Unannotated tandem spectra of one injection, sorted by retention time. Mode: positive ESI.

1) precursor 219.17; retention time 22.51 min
<pre>
55.53=43
91.05=31
106.98=40
124.00=39
130.08=50
134.62=47
134.94=43
138.60=43
143.60=16
148.94=38
150.56=6
152.95=59
158.04=55
162.96=36
163.13=49
167.04=60
167.46=27
170.97=44
171.08=53
171.89=23
174.99=100
180.09=49
180.95=31
184.96=32
194.90=34
198.95=37
200.02=26
200.92=34
202.92=34
203.01=11
203.14=29
204.40=25
218.96=26
219.06=41
219.18=63
</pre>

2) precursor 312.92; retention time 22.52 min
<pre>
78.54=49
126.50=33
145.06=39
145.10=39
204.08=36
214.91=39
228.37=52
228.92=36
230.89=32
230.93=37
232.89=31
234.96=29
239.94=34
240.73=28
241.96=44
245.41=37
250.51=32
256.98=29
258.08=31
258.93=29
265.92=42
266.87=33
270.42=46
272.01=35
272.89=28
274.04=32
276.90=100
278.63=32
285.91=38
286.90=31
297.90=41
300.00=38
300.40=38
302.56=42
307.99=45
312.93=81
</pre>

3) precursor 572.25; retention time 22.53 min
<pre>
165.05=37
299.13=39
310.90=34
337.00=36
340.29=32
358.14=40
414.17=27
440.31=40
442.16=34
449.83=26
455.32=28
478.81=27
480.52=40
491.33=25
493.30=34
493.76=31
496.79=37
506.81=25
507.08=42
511.26=60
519.15=29
526.77=29
528.47=33
533.01=33
536.75=39
539.10=34
539.95=32
543.78=36
554.24=100
556.28=30
569.29=44
570.15=34
570.25=28
572.21=34
572.26=34
572.49=31
</pre>

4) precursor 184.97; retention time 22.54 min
<pre>
54.13=25
64.42=29
67.08=32
97.96=28
101.94=29
106.96=30
111.06=33
112.96=32
115.97=25
116.47=32
116.93=27
116.97=29
119.04=28
124.98=75
125.08=36
125.47=38
126.97=36
127.09=47
133.98=100
134.48=26
134.95=29
137.11=28
142.98=55
143.98=36
145.95=39
148.56=24
152.95=35
163.11=25
163.96=37
166.96=26
170.96=26
172.97=33
175.96=34
176.48=25
176.98=28
182.16=25
</pre>

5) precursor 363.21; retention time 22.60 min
<pre>
143.09=29
155.09=23
157.10=24
171.12=24
187.11=25
199.11=23
203.91=25
239.15=31
249.15=26
261.87=31
275.86=27
287.60=24
288.09=22
291.88=26
298.58=36
300.89=27
305.61=23
308.07=22
311.47=32
315.11=24
319.69=26
320.14=22
323.60=26
327.19=26
334.44=34
335.05=30
337.62=100
338.12=65
339.12=25
343.65=22
345.21=22
346.62=31
346.70=23
347.12=22
349.60=25
363.21=42
</pre>

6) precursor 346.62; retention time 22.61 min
<pre>
109.11=40
212.15=34
222.61=43
235.09=35
249.11=34
259.61=33
261.43=37
269.13=34
277.62=100
277.98=35
278.13=48
278.18=30
278.65=47
286.64=64
289.65=32
291.39=40
295.13=50
296.64=41
298.00=31
298.16=30
298.59=37
306.11=33
307.34=46
307.53=37
307.61=32
308.10=48
315.12=31
318.09=35
318.63=43
320.90=33
326.11=40
329.17=35
333.48=42
335.37=39
337.62=37
343.16=43
</pre>

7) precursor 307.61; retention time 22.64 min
<pre>
87.25=41
99.81=30
107.08=31
144.00=26
157.10=29
160.98=24
190.16=31
197.90=26
202.92=34
208.98=28
215.93=34
220.57=39
222.02=32
222.58=34
234.91=26
236.92=34
241.60=32
242.07=26
250.91=24
253.52=34
259.61=71
268.63=100
269.12=30
269.62=25
271.15=28
274.07=34
275.41=35
277.63=55
281.92=26
286.63=30
287.14=29
287.64=32
305.19=25
305.64=34
305.91=24
307.38=28
</pre>

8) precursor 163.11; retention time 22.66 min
<pre>
89.45=17
106.97=23
110.04=23
112.55=24
116.06=19
116.97=16
119.05=38
119.54=19
121.55=16
122.05=16
124.97=35
127.75=15
128.05=18
128.06=18
130.05=18
130.55=22
131.06=14
133.98=17
134.48=23
134.94=19
134.98=16
137.06=20
138.55=15
138.78=19
139.40=20
139.56=100
139.58=20
140.06=25
142.99=22
146.99=14
147.50=16
148.55=16
149.06=18
152.58=18
160.83=14
161.01=14
</pre>

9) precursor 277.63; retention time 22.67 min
<pre>
61.99=22
65.61=23
79.22=25
97.99=19
116.93=21
119.24=23
147.07=24
159.13=20
167.06=30
170.97=21
180.94=40
180.97=25
182.95=19
183.92=24
188.01=28
191.12=21
198.13=24
198.93=35
198.95=19
202.99=21
212.92=19
216.94=74
218.94=35
225.55=22
230.93=23
231.94=23
234.59=29
234.95=100
235.95=21
236.05=22
237.94=19
240.93=22
257.97=22
260.93=26
267.74=22
270.95=24
</pre>

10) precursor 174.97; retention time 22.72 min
<pre>
46.31=25
56.81=21
57.45=44
69.85=32
98.96=45
116.93=34
116.98=22
117.97=36
119.04=51
119.28=16
120.96=27
124.98=35
132.00=24
132.96=24
133.97=26
134.95=48
134.97=44
135.01=34
138.96=41
142.88=29
142.98=45
143.95=19
143.99=31
150.97=30
152.94=28
156.97=77
158.00=34
158.97=35
159.49=49
160.97=25
161.96=48
163.96=42
172.97=42
174.97=100
175.00=41
175.12=34
</pre>

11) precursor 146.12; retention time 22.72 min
<pre>
48.16=4
53.11=32
62.44=25
88.96=27
97.95=32
100.11=28
103.95=53
105.95=28
106.97=77
115.96=41
118.97=25
119.47=30
121.97=41
122.02=27
123.96=24
124.98=76
131.96=38
132.54=11
133.99=100
135.97=36
139.36=29
142.98=53
146.12=34
</pre>

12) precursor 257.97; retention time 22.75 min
<pre>
63.69=25
98.56=24
127.10=35
131.31=31
142.99=39
158.93=34
162.01=24
163.96=43
190.42=38
192.00=46
194.90=36
198.95=39
212.91=31
213.45=30
214.91=28
216.93=24
218.93=30
218.96=38
223.08=27
234.94=100
234.98=39
235.94=36
235.96=32
236.01=25
236.94=34
237.95=39
239.07=44
239.43=24
242.97=29
243.05=31
250.95=29
253.95=36
254.11=37
255.20=26
257.96=23
257.99=24
</pre>

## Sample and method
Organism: Mus musculus
Mass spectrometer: maXis
Study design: Mass spectrometry of mouse samples from a maternal immune stimulation model of autism. Samples cover feces, intestine, cecum, brain and serum, plus plant feed and control runs.
Material: intestine
Dataset: Autism MIA mouse model 20140808
